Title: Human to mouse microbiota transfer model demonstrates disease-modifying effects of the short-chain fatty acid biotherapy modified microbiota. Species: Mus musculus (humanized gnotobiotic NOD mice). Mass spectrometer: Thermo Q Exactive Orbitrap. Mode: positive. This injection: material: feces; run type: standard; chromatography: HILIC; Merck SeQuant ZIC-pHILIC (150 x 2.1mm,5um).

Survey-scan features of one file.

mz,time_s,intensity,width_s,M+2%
306.2439,214,1.6e5,14,-
346.2231,214,1.5e5,10,-
258.2432,214,1.5e5,8,-
276.2617,215,4.1e5,24,-
286.2014,215,3.3e5,36,-
241.2166,215,3.3e5,25,-
335.2791,215,2.7e5,27,-
305.2960,215,2.5e5,28,-
439.2369,215,2.3e5,29,-
340.2164,215,2.0e5,7,-
360.3247,215,1.5e5,25,-
283.1445,215,1.5e5,7,-
265.1796,215,1.3e5,20,-
286.2743,215,1.3e5,18,-
337.0757,215,1.3e5,13,-
205.0865,216,5.5e5,29,-
273.1699,216,4.5e5,28,-
266.2596,216,2.9e5,23,-
350.1809,216,2.8e5,27,-
305.1711,216,2.5e5,17,-
262.1442,216,2.5e5,30,-
307.1445,216,1.8e5,16,-
315.1954,217,5.6e5,18,-
376.3056,217,4.3e5,25,-
85.1012,217,2.9e5,8,-
172.1163,217,2.8e5,74,-
321.2434,217,2.4e5,33,-
536.2119,217,1.9e5,20,-
337.3133,217,1.8e5,18,-
353.3082,217,1.7e5,12,-
366.1762,217,1.5e5,6,-
285.2068,217,1.4e5,14,-
261.2428,218,5.5e5,25,-
323.2220,218,5.3e5,17,-
249.0594,218,3.1e5,34,-
221.1175,218,3.1e5,43,-
329.0057,218,2.4e5,21,-
388.1850,218,2.2e5,24,-
296.2589,218,2.1e5,29,-
265.2166,218,1.2e5,8,-
150.0270,219,5.4e5,26,-
224.1006,219,5.3e5,22,-
235.1697,219,4.2e5,34,-
239.2376,219,4.0e5,29,-
294.2067,219,3.5e5,29,-
157.0863,219,3.2e5,34,-
283.0762,219,2.6e5,25,-
285.2220,219,2.4e5,24,-
313.1438,219,2.3e5,17,-
291.1078,219,2.2e5,13,-
386.2541,219,2.2e5,22,-
161.1327,219,1.8e5,12,-
315.2534,219,1.6e5,16,-
203.0920,219,1.3e5,6,-
225.0438,220,5.6e5,32,-
278.2482,220,5.6e5,31,-
254.2114,220,5.4e5,25,-
301.2167,220,5.2e5,23,-
290.1970,220,5.0e5,19,-
277.2182,220,5.0e5,26,-
281.2674,220,3.7e5,33,-
207.0320,220,3.2e5,35,-
241.1803,220,2.3e5,29,-
116.0530,220,2.2e5,35,-
266.1966,220,2.0e5,24,-
197.0814,220,1.9e5,20,-
355.2672,220,1.8e5,13,-
338.2403,220,1.8e5,12,-
332.2061,220,1.7e5,20,-
458.2357,221,4.8e5,27,-
250.1298,221,4.3e5,17,-
304.1644,221,4.0e5,26,-
336.2541,221,3.8e5,20,-
366.2844,221,3.7e5,21,-
283.2826,221,3.3e5,33,-
226.0858,221,3.2e5,31,-
241.0747,221,2.9e5,18,-
190.0503,221,2.4e5,30,-
338.2698,221,2.3e5,19,-
207.1750,221,2.2e5,7,-
351.7522,221,1.7e5,17,-
239.2011,221,1.6e5,21,-
253.1802,222,4.8e5,34,-
417.2185,222,2.7e5,31,-
311.2219,222,1.8e5,33,-
297.1333,222,1.6e5,16,-
280.2492,222,1.5e5,9,-
340.1925,222,1.5e5,7,-
291.2340,222,1.4e5,17,-
225.2217,223,5.4e5,21,-
209.0584,223,4.8e5,14,-
285.1315,223,4.1e5,19,-
256.2271,223,4.0e5,27,-
302.1968,223,3.8e5,39,-
322.2385,223,2.1e5,15,-
281.1387,223,2.0e5,36,-
303.3080,223,1.3e5,9,-
258.1013,223,5.7e5,23,-
289.2569,223,4.1e5,23,-
294.1555,223,3.8e5,18,-
